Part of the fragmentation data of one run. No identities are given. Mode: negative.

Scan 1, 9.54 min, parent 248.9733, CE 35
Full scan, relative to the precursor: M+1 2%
248.9732 100

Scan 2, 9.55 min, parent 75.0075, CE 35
59.9660 52
67.0212 9
75.0076 100

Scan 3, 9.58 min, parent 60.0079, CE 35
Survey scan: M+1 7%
59.9840 42
60.0078 100

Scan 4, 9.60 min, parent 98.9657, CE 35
56.6876 100
65.2471 94
65.5167 92
67.9323 92
76.3919 98
77.4006 89
79.2448 95
82.3496 96

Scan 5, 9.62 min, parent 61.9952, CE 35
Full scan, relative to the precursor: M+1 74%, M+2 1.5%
61.9872 100
61.9951 21

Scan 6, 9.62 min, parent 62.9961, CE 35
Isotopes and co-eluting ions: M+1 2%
62.9961 100

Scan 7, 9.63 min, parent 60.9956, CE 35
60.9918 100

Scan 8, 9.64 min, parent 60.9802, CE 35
60.9919 100

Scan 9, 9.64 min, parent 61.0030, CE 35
60.9919 100

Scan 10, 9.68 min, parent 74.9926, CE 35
51.2355 2
53.3369 2
58.8347 2
59.9661 9
67.5152 2
71.1084 2
72.1764 2
74.9926 100

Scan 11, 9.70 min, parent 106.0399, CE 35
57.0731 2
59.9952 3
64.0181 11
65.0133 17
73.8811 2
106.0399 100

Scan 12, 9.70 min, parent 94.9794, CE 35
76.9688 100
94.9794 47

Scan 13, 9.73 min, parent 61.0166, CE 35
60.9919 100

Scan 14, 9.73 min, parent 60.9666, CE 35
60.9919 100

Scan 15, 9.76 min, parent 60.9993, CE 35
60.9919 100

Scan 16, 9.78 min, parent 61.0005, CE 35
60.9919 100

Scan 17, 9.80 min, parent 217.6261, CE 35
65.8833 100
67.0613 89
73.0352 86
91.1224 100
93.9147 95
168.1028 86

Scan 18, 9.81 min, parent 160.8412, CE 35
50.9370 2
53.0650 2
80.9154 3
99.0439 3
124.9195 2
143.0340 7
160.8412 100

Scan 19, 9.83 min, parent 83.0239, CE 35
68.0004 4
83.0239 100

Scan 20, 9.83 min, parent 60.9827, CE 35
60.9919 100

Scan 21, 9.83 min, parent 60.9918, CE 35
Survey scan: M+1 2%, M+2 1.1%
60.9919 100

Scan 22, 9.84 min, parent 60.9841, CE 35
60.9919 100

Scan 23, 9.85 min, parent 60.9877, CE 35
60.9919 100

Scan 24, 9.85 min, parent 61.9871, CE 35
61.9872 100
61.9951 21

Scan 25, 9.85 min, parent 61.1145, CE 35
60.9919 100

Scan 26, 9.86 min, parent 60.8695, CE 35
60.9919 100

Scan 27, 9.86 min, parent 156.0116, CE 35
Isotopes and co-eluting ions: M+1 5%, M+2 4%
78.9721 4
79.9800 5
92.0494 69
156.0116 100

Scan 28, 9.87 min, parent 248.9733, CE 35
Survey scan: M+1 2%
248.9732 100

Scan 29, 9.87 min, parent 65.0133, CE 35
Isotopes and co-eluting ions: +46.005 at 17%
64.0054 4
65.0133 100

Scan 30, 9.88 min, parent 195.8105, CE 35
61.9871 100
84.0797 30
113.8803 33
172.9881 32

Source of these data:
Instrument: Thermo Scientific Q Exactive
Sample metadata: run type: pooled QC; Pooled; lc column type: HILIC; dilution factor: 1; has internal standards: FALSE; material: Suspended Marine Particulate Matter
Study: Glycine betaine uptake and metabolism in marine microbial communities
